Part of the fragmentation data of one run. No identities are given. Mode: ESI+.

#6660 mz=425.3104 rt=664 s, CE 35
{"peaks": [[70.0648, 99], [117.1495, 91], [122.8555, 88], [266.0841, 100], [338.7731, 86], [364.3809, 83], [377.1501, 99], [382.4257, 90]]}

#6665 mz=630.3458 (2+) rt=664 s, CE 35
{"peaks": [[121.4044, 7], [127.0860, 9], [128.1885, 7], [158.5473, 8], [168.1531, 8], [169.1326, 16], [173.4459, 9], [173.4554, 66], [173.4662, 35], [179.8649, 9], [184.3777, 8], [189.5755, 9], [202.6201, 9], [207.0567, 7], [251.4069, 9], [630.3459, 100], [885.7914, 11], [1024.9363, 10], [1063.5597, 15], [1090.5923, 11], [1156.6466, 11]]}

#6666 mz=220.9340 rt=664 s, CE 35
{"peaks": [[53.9353, 35], [58.0649, 100], [59.0727, 41], [90.9763, 78], [117.0694, 62]]}

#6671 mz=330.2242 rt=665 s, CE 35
{"peaks": [[65.8848, 18], [70.0646, 19], [96.0341, 22], [98.9837, 53], [211.1180, 38], [220.0709, 20], [242.1603, 30], [272.0110, 23], [288.2689, 19], [330.2238, 100]]}

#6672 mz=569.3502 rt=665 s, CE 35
{"peaks": [[73.0785, 8], [92.0619, 9], [293.1701, 8], [509.3649, 9], [524.2327, 9], [552.3218, 14], [569.3494, 100]]}

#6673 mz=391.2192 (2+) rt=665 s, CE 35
{"peaks": [[101.2927, 20], [103.7770, 26], [103.8676, 20], [108.5122, 22], [109.5917, 23], [116.0704, 24], [128.3716, 22], [137.9431, 21], [146.8044, 27], [149.0225, 75], [165.3633, 29], [173.0914, 28], [173.4565, 100], [213.2525, 32], [220.1253, 28], [231.2453, 28], [240.3970, 33], [259.4187, 32], [429.3492, 32], [528.2872, 46], [613.3417, 30], [770.2113, 34]]}

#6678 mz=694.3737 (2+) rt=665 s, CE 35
{"peaks": [[124.9573, 19], [145.7875, 22], [155.5479, 24], [173.4592, 63], [256.1139, 31], [286.5562, 26], [694.3757, 100], [838.4451, 30], [1321.5472, 30], [1333.8595, 28], [1360.8008, 31]]}

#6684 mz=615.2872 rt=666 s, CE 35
{"peaks": [[83.9457, 5], [89.0593, 17], [112.0866, 10], [115.0497, 7], [115.0860, 7], [129.9110, 6], [133.0854, 12], [136.0753, 10], [170.7952, 6], [254.1240, 9], [269.9882, 5], [271.1508, 7], [289.1615, 7], [329.0939, 7], [364.7479, 5], [452.2227, 5], [591.2573, 5], [615.2869, 100]]}

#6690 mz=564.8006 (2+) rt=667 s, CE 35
{"peaks": [[121.2446, 7], [123.6135, 7], [124.8562, 8], [133.0853, 13], [136.0751, 10], [145.8875, 8], [161.3211, 9], [165.1730, 10], [167.2563, 8], [173.4567, 35], [194.8695, 11], [215.1389, 10], [221.0803, 8], [261.9226, 11], [275.9315, 9], [285.1992, 10], [287.2294, 10], [302.7753, 9], [373.5260, 10], [403.2695, 11], [547.3306, 28], [564.7991, 100]]}

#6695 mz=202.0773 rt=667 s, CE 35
{"peaks": [[66.0091, 3], [79.0257, 3], [92.8726, 3], [112.1166, 3], [202.0770, 100]]}

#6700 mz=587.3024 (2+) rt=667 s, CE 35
{"peaks": [[135.7044, 19], [139.2111, 17], [143.0019, 18], [173.4541, 52], [173.4631, 100], [180.3653, 19], [181.7243, 23], [209.6382, 21], [297.4729, 21], [321.4280, 22], [480.2202, 60], [530.7578, 45], [587.3039, 72], [627.5226, 28], [688.4987, 25], [823.7537, 26]]}

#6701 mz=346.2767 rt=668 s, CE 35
{"peaks": [[75.0257, 41], [93.0362, 100], [117.0725, 48], [304.2295, 74]]}

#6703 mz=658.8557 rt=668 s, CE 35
{"peaks": [[88.9815, 20], [124.9422, 16], [127.0861, 16], [148.0529, 16], [169.1328, 29], [191.0519, 16], [195.9246, 15], [204.0168, 15], [353.7440, 20], [401.4819, 24], [658.8544, 100]]}

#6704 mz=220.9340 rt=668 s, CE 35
{"peaks": [[58.0650, 52], [61.0386, 41], [90.9764, 100], [107.1258, 43], [118.0408, 48], [120.0887, 43], [145.9657, 54]]}

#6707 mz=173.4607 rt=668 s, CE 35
{"peaks": [[50.2166, 22], [50.4338, 24], [51.7969, 24], [57.8516, 25], [58.1270, 22], [64.1069, 25], [67.6424, 24], [73.8537, 24], [85.6666, 24], [173.4577, 100]]}

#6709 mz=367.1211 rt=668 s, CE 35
{"peaks": [[86.0962, 4], [108.1274, 3], [110.0709, 4], [202.0478, 3], [205.0671, 5], [367.1210, 100]]}

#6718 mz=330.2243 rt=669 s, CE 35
{"peaks": [[69.0531, 11], [72.0805, 24], [90.0339, 15], [98.9837, 43], [114.1021, 26], [129.0653, 11], [131.9667, 12], [149.0699, 12], [192.9396, 11], [233.9509, 12], [304.1285, 13], [330.2242, 100]]}

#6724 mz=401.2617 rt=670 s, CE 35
{"peaks": [[67.0433, 13], [68.0874, 14], [69.0087, 15], [70.0648, 29], [76.8841, 18], [89.0594, 21], [119.0374, 14], [256.9734, 16], [298.0646, 17], [311.9915, 15], [319.3711, 17], [369.6593, 16], [394.4213, 16], [401.2622, 100]]}

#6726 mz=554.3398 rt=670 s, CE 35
{"peaks": [[72.0805, 12], [112.8901, 12], [129.1018, 25], [211.1550, 11], [500.5724, 11], [554.3400, 100]]}

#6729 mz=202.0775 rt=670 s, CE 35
{"peaks": [[53.6668, 3], [64.6905, 4], [65.4772, 4], [65.6372, 3], [70.2352, 3], [76.8103, 3], [80.1665, 3], [80.1972, 3], [91.6998, 3], [114.9558, 4], [115.6662, 3], [115.8729, 3], [132.7601, 3], [173.4551, 10], [173.4643, 10], [202.0772, 100]]}

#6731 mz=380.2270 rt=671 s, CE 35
{"peaks": [[194.1095, 19], [311.8388, 19], [336.2011, 22], [380.2268, 100]]}

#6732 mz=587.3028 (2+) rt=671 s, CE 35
{"peaks": [[160.8477, 24], [161.2529, 24], [173.4554, 100], [173.4646, 69], [188.4920, 24], [237.9469, 26], [243.0700, 29], [259.9199, 25], [407.4097, 29], [490.1735, 27], [587.3088, 41], [599.3913, 33]]}

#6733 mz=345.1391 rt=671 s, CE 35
{"peaks": [[66.8836, 29], [69.0332, 100], [70.0648, 37], [85.0280, 41], [86.0960, 39], [95.0018, 30], [111.0436, 34], [127.9526, 29], [176.8656, 30], [253.1666, 34], [284.9250, 30]]}

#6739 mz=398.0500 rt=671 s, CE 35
{"peaks": [[70.0649, 100], [96.0581, 49], [157.9660, 51], [169.9651, 53], [172.0009, 38], [205.0108, 46], [232.9174, 42], [296.0186, 49], [336.8489, 49]]}

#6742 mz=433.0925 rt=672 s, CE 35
{"peaks": [[73.9450, 4], [75.0912, 4], [104.9918, 6], [127.0962, 5], [203.0520, 5], [365.1055, 100], [378.2713, 5], [387.0890, 8], [397.8674, 5]]}

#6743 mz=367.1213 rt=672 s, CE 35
{"peaks": [[76.9794, 3], [119.0937, 2], [130.8788, 3], [152.8430, 3], [175.0140, 2], [181.8854, 3], [205.0676, 5], [296.8253, 3], [367.1207, 100]]}

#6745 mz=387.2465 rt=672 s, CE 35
{"peaks": [[112.0868, 14], [127.0483, 11], [131.0905, 12], [131.0962, 11], [173.2009, 16], [197.1033, 15], [300.2148, 13], [387.2463, 100]]}

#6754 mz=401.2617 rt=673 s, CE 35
{"peaks": [[70.0648, 18], [72.0804, 14], [123.1490, 12], [233.7650, 13], [321.9812, 14], [401.2621, 100]]}

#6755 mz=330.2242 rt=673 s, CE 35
{"peaks": [[69.9758, 11], [70.0648, 28], [72.0806, 23], [98.9839, 31], [112.0866, 18], [114.1025, 13], [115.0862, 31], [129.1017, 35], [157.1079, 13], [330.2242, 100]]}

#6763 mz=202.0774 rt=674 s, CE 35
{"peaks": [[92.0425, 4], [120.9002, 4], [202.0772, 100]]}

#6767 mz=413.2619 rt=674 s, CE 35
{"peaks": [[70.0649, 23], [105.0721, 9], [112.0869, 9], [129.1019, 11], [131.0284, 10], [226.1167, 9], [289.1670, 10], [396.2346, 14], [413.2617, 100]]}

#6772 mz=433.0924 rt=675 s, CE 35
{"peaks": [[74.9214, 8], [89.8762, 9], [91.0416, 9], [92.1003, 8], [100.1354, 8], [127.0990, 8], [187.1226, 8], [223.9289, 8], [365.1055, 100]]}

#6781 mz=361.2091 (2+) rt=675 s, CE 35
{"peaks": [[83.9083, 42], [89.4311, 42], [106.2515, 48], [113.6005, 53], [120.7234, 42], [127.1382, 42], [127.8087, 46], [136.5805, 46], [141.1027, 95], [147.3423, 57], [147.3527, 60], [147.3624, 88], [147.3720, 46], [172.4873, 45], [173.4611, 88], [178.3288, 50], [274.7937, 42], [316.9659, 51], [481.8694, 42], [553.3215, 100], [598.8923, 42], [649.1238, 46]]}

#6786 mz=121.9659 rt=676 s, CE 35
{"peaks": [[50.4864, 47], [94.0648, 100], [104.7922, 45]]}

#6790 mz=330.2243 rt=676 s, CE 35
{"peaks": [[70.0648, 16], [72.0805, 19], [88.8640, 8], [98.9837, 25], [115.0861, 14], [129.1017, 17], [132.1092, 9], [302.0793, 9], [309.1967, 8], [316.7031, 9], [330.2243, 100]]}

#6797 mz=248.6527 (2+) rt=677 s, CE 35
{"peaks": [[69.2655, 9], [70.0648, 100], [74.3647, 10], [80.2676, 9], [128.0943, 10], [169.4912, 11], [173.4564, 71], [173.4656, 27], [182.6454, 9], [225.9944, 13], [241.1053, 10], [262.9728, 11], [313.1393, 9], [327.4640, 11], [328.2084, 18], [345.7452, 12], [391.5165, 9], [399.2455, 29]]}

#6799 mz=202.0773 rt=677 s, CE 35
{"peaks": [[77.1087, 3], [102.0906, 3], [135.9202, 4], [202.0771, 100]]}

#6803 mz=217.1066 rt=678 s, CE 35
{"peaks": [[101.0593, 96], [102.9982, 91], [118.9403, 84], [162.9798, 80], [217.1047, 100]]}

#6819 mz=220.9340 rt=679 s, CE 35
{"peaks": [[58.0649, 35], [89.9252, 26], [90.9763, 100], [117.0694, 52], [118.0733, 25]]}

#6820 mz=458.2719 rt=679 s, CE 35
{"peaks": [[70.0651, 9], [169.1081, 14], [175.8574, 9], [197.1023, 10], [236.2285, 9], [243.1491, 10], [458.2719, 100]]}

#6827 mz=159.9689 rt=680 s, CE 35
{"peaks": [[86.0961, 100], [92.0522, 38], [93.0362, 32], [101.0690, 16], [150.9368, 14]]}

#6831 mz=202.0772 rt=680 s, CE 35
{"peaks": [[73.6004, 4], [74.8850, 3], [93.6669, 3], [102.0910, 3], [114.8177, 3], [141.2236, 4], [171.3070, 4], [173.4533, 6], [173.4625, 29], [202.0771, 100]]}

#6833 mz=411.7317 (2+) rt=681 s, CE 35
{"peaks": [[94.0037, 9], [104.0509, 8], [113.0002, 10], [113.2375, 11], [113.7214, 10], [115.9005, 10], [119.7840, 10], [121.6330, 10], [121.9727, 9], [136.8765, 14], [159.5704, 15], [167.0013, 14], [173.4604, 100], [194.3418, 13], [240.3918, 14], [274.0871, 17], [281.9045, 15], [284.4860, 14], [439.2772, 25], [490.1626, 15], [510.3148, 18], [654.3672, 21]]}

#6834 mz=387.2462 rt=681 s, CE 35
{"peaks": [[64.8832, 28], [67.9132, 29], [75.9968, 29], [79.9913, 34], [116.8730, 37], [129.0652, 38], [159.1346, 35], [313.1224, 35], [387.2458, 100]]}

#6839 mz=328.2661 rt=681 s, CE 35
{"peaks": [[75.0258, 60], [93.0363, 100], [98.9838, 71], [116.0522, 21], [117.0724, 43], [179.8990, 21], [197.1672, 23], [227.1571, 21], [304.2289, 22]]}

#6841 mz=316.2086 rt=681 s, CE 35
{"peaks": [[70.0650, 17], [101.0705, 27], [115.0861, 9], [121.9475, 8], [129.1015, 14], [134.8710, 10], [171.1235, 23], [232.8300, 9], [254.1183, 9], [271.2744, 9], [295.0560, 11], [316.2085, 100]]}

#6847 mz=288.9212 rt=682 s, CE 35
{"peaks": [[57.0696, 84], [90.9763, 100], [171.1375, 70], [220.9348, 29], [237.9086, 25]]}

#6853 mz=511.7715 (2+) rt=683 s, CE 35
{"peaks": [[112.6684, 39], [124.1646, 38], [147.3411, 51], [147.3503, 72], [147.3602, 98], [147.3695, 57], [147.3799, 61], [155.0812, 54], [159.1123, 71], [161.1191, 39], [172.0485, 45], [173.4565, 61], [173.4631, 49], [232.3704, 45], [287.1592, 45], [307.3952, 47], [374.1209, 52], [390.2088, 63], [473.9281, 48], [480.6429, 55], [682.3585, 100], [718.5218, 64]]}

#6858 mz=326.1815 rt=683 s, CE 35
{"peaks": [[59.0490, 23], [70.0648, 100], [148.8337, 16]]}

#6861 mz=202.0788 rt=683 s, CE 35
{"peaks": [[54.0616, 3], [67.0620, 3], [85.9876, 3], [87.0698, 3], [100.8493, 3], [102.0908, 3], [160.8025, 3], [171.8652, 3], [202.0771, 100]]}

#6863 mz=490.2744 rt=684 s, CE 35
{"peaks": [[84.1015, 4], [99.9946, 4], [157.0820, 4], [265.1619, 5], [266.9593, 4], [279.7455, 4], [361.9061, 4], [362.1291, 4], [365.8676, 5], [490.2744, 100]]}

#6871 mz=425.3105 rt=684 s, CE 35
{"peaks": [[70.0648, 68], [90.9763, 100], [136.0751, 66], [142.0457, 67], [187.1624, 69], [253.0558, 59], [285.7038, 62], [361.1841, 64], [363.8876, 67]]}

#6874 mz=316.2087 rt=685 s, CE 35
{"peaks": [[70.0649, 43], [84.8795, 19], [101.0705, 19], [168.9845, 18], [171.2105, 18], [231.0847, 20], [316.2087, 100]]}

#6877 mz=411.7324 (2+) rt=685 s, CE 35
{"peaks": [[105.4976, 35], [123.8839, 37], [142.9528, 41], [147.3374, 56], [147.3453, 76], [147.3564, 67], [147.3649, 78], [147.3755, 69], [151.5892, 38], [156.2805, 35], [157.9492, 44], [167.3365, 40], [173.4600, 100], [209.0265, 45], [243.7758, 53], [276.8811, 51], [324.6535, 46], [384.7121, 60], [385.3122, 45], [411.7336, 52], [588.1343, 47], [597.3394, 57]]}

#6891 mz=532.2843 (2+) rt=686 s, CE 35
{"peaks": [[109.7357, 9], [110.2650, 8], [128.9859, 9], [143.6259, 11], [163.0086, 13], [173.4575, 44], [173.4653, 19], [181.7804, 11], [184.0068, 11], [195.5452, 12], [201.0487, 17], [233.3055, 12], [300.0116, 12], [308.9895, 13], [532.2855, 100], [746.4177, 17], [887.1634, 15], [966.5103, 40]]}

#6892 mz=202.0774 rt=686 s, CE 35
{"peaks": [[55.9505, 3], [60.0728, 3], [102.0909, 4], [145.1505, 3], [192.1310, 3], [202.0770, 100]]}

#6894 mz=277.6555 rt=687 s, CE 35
{"peaks": [[70.0648, 100], [72.9907, 7], [157.0491, 27], [261.2142, 8]]}

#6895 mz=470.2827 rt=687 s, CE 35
{"peaks": [[67.9714, 22], [67.9736, 22], [70.0649, 61], [84.9344, 20], [86.9594, 24], [95.0492, 22], [256.9210, 25], [369.3039, 23], [407.9219, 22], [470.2832, 100]]}

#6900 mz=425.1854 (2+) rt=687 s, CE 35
{"peaks": [[97.2582, 22], [113.8783, 26], [131.1733, 36], [144.1575, 37], [144.5791, 38], [150.8241, 36], [173.3752, 34], [173.4573, 100], [193.3863, 36], [220.9340, 44], [326.5901, 45], [330.3262, 40], [425.1802, 60], [526.3715, 41]]}

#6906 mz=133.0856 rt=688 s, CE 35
{"peaks": [[58.2529, 48], [72.0805, 100], [77.7623, 55], [84.4490, 46], [89.5911, 56], [96.0910, 61]]}

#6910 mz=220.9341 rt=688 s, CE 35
{"peaks": [[90.9762, 100], [129.9921, 20], [153.0751, 25], [163.9592, 20], [187.0163, 30], [201.0421, 26]]}

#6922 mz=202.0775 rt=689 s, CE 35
{"peaks": [[102.0908, 5], [167.1042, 4], [202.0772, 100]]}

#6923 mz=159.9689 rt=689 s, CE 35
{"peaks": [[63.8085, 41], [67.3707, 45], [75.2791, 39], [78.3824, 39], [92.0524, 100], [93.0366, 51], [142.7502, 46], [145.7371, 47]]}

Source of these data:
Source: Homo sapiens
Acquired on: Obitrap ID-X Tribrid
Method: HILIC, positive ESI, metabolomics
Material: tibial bone
Decomposition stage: Skeletonised
Time: 790 days post-mortem
Clinical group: deceased body donor
Data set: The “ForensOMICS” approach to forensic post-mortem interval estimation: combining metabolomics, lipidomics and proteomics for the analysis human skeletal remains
